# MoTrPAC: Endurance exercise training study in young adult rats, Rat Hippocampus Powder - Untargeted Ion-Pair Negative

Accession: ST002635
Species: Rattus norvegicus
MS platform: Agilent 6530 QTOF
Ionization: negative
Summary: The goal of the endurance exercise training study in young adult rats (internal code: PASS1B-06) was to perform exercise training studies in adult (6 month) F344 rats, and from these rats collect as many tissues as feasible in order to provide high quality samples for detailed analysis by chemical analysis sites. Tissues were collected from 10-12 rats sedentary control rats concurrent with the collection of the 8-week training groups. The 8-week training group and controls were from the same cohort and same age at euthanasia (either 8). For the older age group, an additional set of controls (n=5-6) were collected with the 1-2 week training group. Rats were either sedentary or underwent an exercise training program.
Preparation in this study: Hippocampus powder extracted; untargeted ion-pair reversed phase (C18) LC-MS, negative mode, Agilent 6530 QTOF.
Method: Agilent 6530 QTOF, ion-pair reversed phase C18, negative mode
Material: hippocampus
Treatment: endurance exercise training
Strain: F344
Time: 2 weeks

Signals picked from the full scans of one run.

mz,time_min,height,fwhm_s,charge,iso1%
70.163,10.45,1.2e3,6,-,-
1013.175,10.47,3.7e3,6,1,40
1114.208,10.48,5.1e3,4,1,54
1136.191,10.48,3.7e3,4,1,39
1035.157,10.48,1.8e3,8,-,-
587.097,10.50,1.9e3,5,-,-
237.007,10.50,1.4e3,5,-,-
832.100,10.52,3.6e3,5,-,-
709.089,10.52,3.5e3,7,1,28
671.208,10.52,1.9e3,4,1,34
731.071,10.52,1.5e3,6,-,-
743.027,10.52,1.4e3,12,1,36
1150.175,10.52,1.4e3,6,-,-
889.100,10.52,1.2e3,5,-,-
1172.160,10.52,1.1e3,8,1,77
693.189,10.53,2.4e3,6,-,-
991.086,10.55,4.9e3,6,-,-
830.191,10.55,3.5e3,6,1,42
1013.063,10.55,3.4e3,6,1,36
695.282,10.55,3.0e3,7,1,43
937.150,10.55,2.9e3,5,-,-
654.005,10.55,2.8e3,7,1,29
874.150,10.55,2.0e3,5,-,-
1081.381,10.55,1.9e3,5,-,-
1007.047,10.55,1.6e3,7,1,56
738.981,10.55,1.4e3,8,-,-
985.058,10.55,1.3e3,6,-,-
1194.146,10.55,1.3e3,6,1,75
588.034,10.55,1.1e3,7,-,-
653.233,10.55,1.1e3,7,-,-
569.026,10.57,5.0e3,6,1,22
61.989,10.57,4.6e3,11,-,-
795.261,10.57,4.2e3,6,1,30
509.140,10.57,3.5e3,8,-,-
515.089,10.57,2.4e3,6,-,-
798.235,10.57,2.2e3,5,1,56
428.140,10.57,1.8e3,9,-,-
959.130,10.57,1.5e3,6,-,-
1029.021,10.57,1.4e3,8,-,-
591.143,10.58,1.8e3,8,-,-
512.115,10.58,1.4e3,9,-,-
600.068,10.58,1.4e3,6,-,-
1051.000,10.58,1.1e3,6,-,-
591.009,10.58,1.1e3,7,-,-
410.142,10.60,2.0e3,8,-,-
1130.033,10.62,1.2e3,7,-,-
1086.062,10.62,1.2e3,8,-,-
685.987,10.63,2.1e3,6,-,-
686.035,10.63,2.0e3,8,-,-
877.925,10.63,1.4e3,7,-,-
707.971,10.65,3.1e3,6,1,21
792.947,10.65,2.1e3,6,-,-
793.100,10.65,2.0e3,8,1,31
645.012,10.65,1.5e3,8,-,-
708.011,10.65,1.3e3,7,-,-
708.124,10.66,4.3e3,7,1,30
665.156,10.66,2.9e3,8,1,41
771.119,10.66,1.8e3,6,-,-
543.966,10.66,1.3e3,13,-,-
847.137,10.68,1.8e3,9,1,41
869.126,10.70,2.5e3,7,1,39
533.174,10.70,2.3e3,5,1,30
891.109,10.71,2.6e3,7,1,54
828.113,10.71,2.4e3,7,1,46
482.962,10.71,1.8e3,10,-,-
910.115,10.71,1.3e3,6,-,-
913.088,10.71,1.3e3,8,-,-
1013.191,10.73,5.0e3,7,1,34
1035.171,10.73,2.5e3,6,1,63
1057.154,10.73,1.7e3,7,1,24
976.083,10.73,1.3e3,8,-,-
463.115,10.73,1.1e3,7,-,-
621.038,10.76,4.0e3,7,1,17
1096.581,10.76,1.4e3,7,1,61
427.024,10.78,1.3e3,7,-,-
729.061,10.80,1.6e3,7,1,42
1127.201,10.80,1.6e3,5,1,69
551.198,10.80,1.3e3,5,-,-
745.032,10.80,1.1e3,7,-,-
751.040,10.80,1.1e3,5,-,-
707.078,10.81,5.2e3,6,1,28
302.052,10.81,4.9e3,7,-,-
1006.166,10.81,4.8e3,4,1,41
1028.149,10.81,3.4e3,4,1,52
419.987,10.81,2.3e3,6,-,-
638.030,10.81,2.2e3,7,-,-
1050.131,10.81,2.2e3,6,1,53
775.177,10.81,1.5e3,5,-,-
667.125,10.81,1.2e3,5,-,-
1072.110,10.81,1.2e3,4,-,-
1192.091,10.83,4.5e3,6,1,42
893.005,10.83,3.8e3,8,1,36
755.075,10.83,3.0e3,6,1,31
432.126,10.83,2.8e3,6,-,-
342.044,10.83,2.3e3,8,-,-
1170.107,10.83,1.6e3,6,1,46
865.022,10.83,1.3e3,8,-,-
882.979,10.83,1.2e3,6,-,-
1087.134,10.85,2.2e3,6,-,-
776.110,10.85,2.1e3,7,1,44
914.984,10.85,1.6e3,9,1,48
827.055,10.85,1.4e3,8,-,-
240.051,10.85,1.2e3,7,-,-
879.971,10.85,1.2e3,6,-,-
1109.119,10.85,1.2e3,7,-,-
561.908,10.85,1.1e3,14,-,-
603.956,10.88,1.8e3,10,-,-
1068.905,10.88,1.1e3,5,-,-
1056.946,10.90,4.7e3,6,1,32
1078.928,10.90,2.6e3,7,1,32
728.152,10.90,2.5e3,7,1,43
549.952,10.90,2.2e3,12,-,-
603.959,10.90,1.7e3,7,-,-
1100.913,10.90,1.5e3,5,1,37
587.979,10.90,1.3e3,9,1,54
1065.897,10.90,1.2e3,9,1,48
612.948,10.91,3.9e3,10,1,17
634.930,10.91,2.4e3,9,-,-
1122.889,10.91,1.7e3,5,-,-
558.900,10.91,1.3e3,17,-,-
788.047,10.91,1.1e3,8,-,-
739.201,10.93,1.7e3,7,-,-
719.907,10.93,1.6e3,11,-,-
391.140,10.93,1.6e3,7,-,-
804.884,10.93,1.3e3,9,-,-
768.183,10.96,1.6e3,6,-,-
674.029,11.00,1.8e3,6,1,46
662.214,11.05,1.4e3,7,1,43
462.190,11.05,1.3e3,9,-,-
663.049,11.05,1.3e3,7,-,-
449.105,11.08,1.2e3,5,-,-
194.989,11.20,3.1e3,7,-,-
100.934,11.20,2.2e3,9,-,-
130.993,11.20,1.7e3,8,-,-
178.978,11.21,3.6e3,10,-,-
84.991,11.21,2.8e3,5,-,-
131.945,11.21,2.1e3,4,-,-
241.010,11.23,2.1e3,8,-,-
945.131,11.23,1.5e3,8,1,39
132.924,11.25,3.8e3,16,-,-
1146.068,11.25,3.7e3,10,1,52
443.182,11.25,2.3e3,8,-,-
161.914,11.25,1.6e3,9,-,-
377.191,11.25,1.3e3,9,-,-
112.986,11.26,3.3e3,11,-,-
459.195,11.26,1.2e3,11,1,46
1168.049,11.26,1.2e3,8,1,50
1159.102,11.28,5.2e3,9,1,48
535.085,11.28,3.0e3,7,2,40
1127.096,11.28,2.0e3,7,-,-
1082.168,11.28,1.9e3,5,2,100
1093.656,11.28,1.5e3,5,-,-
226.995,11.30,2.3e3,12,-,-
1104.146,11.30,1.2e3,4,-,-
1129.097,11.30,1.1e3,7,1,54
838.128,11.31,1.8e3,7,1,39
115.921,11.33,2.1e3,18,-,-
892.070,11.35,1.4e3,7,1,57
999.319,11.36,2.0e3,8,1,58
1084.295,11.36,1.3e3,9,1,48
889.030,11.36,1.2e3,7,-,-
967.167,11.36,1.1e3,7,-,-
1149.977,11.38,4.9e3,7,1,39
908.046,11.38,1.4e3,8,1,35
886.059,11.38,1.3e3,8,-,-
930.027,11.38,1.3e3,8,-,-
1106.276,11.38,1.2e3,9,1,87
722.840,11.38,1.1e3,5,-,-
915.076,11.46,1.5e3,8,1,37
1022.033,11.46,1.1e3,8,1,54
852.085,11.50,2.0e3,9,-,-
1062.019,11.51,1.7e3,5,-,-
913.917,11.51,1.1e3,5,2,115
402.298,11.53,2.4e3,9,1,19
119.036,11.53,1.5e3,5,-,-
910.149,11.53,1.5e3,8,1,49
366.265,11.55,4.3e3,9,1,36
339.301,11.55,1.5e3,7,-,-
372.214,11.56,3.8e3,9,1,34
399.323,11.56,2.8e3,11,1,29
612.251,11.60,1.7e3,7,1,58
395.150,11.63,1.5e3,8,-,-
477.184,11.66,3.9e3,6,-,-
168.990,11.66,2.2e3,6,-,-
825.295,11.73,1.4e3,6,1,38
259.001,11.75,1.9e3,14,-,-
826.787,11.80,2.1e3,39,-,-
357.313,11.80,2.0e3,8,1,22
1081.718,11.88,1.6e3,33,-,-
485.334,11.88,1.2e3,11,-,-
403.300,11.90,2.6e3,10,-,-
339.302,11.91,4.8e3,9,1,21
316.921,11.93,2.2e3,40,-,-
180.989,11.93,2.2e3,7,-,-
571.854,11.93,1.7e3,30,-,-
401.898,11.93,1.5e3,33,-,-
244.986,11.95,3.0e3,11,-,-
276.992,11.95,1.6e3,7,-,-
509.190,11.95,1.3e3,13,-,-
1166.697,11.98,1.4e3,21,-,-
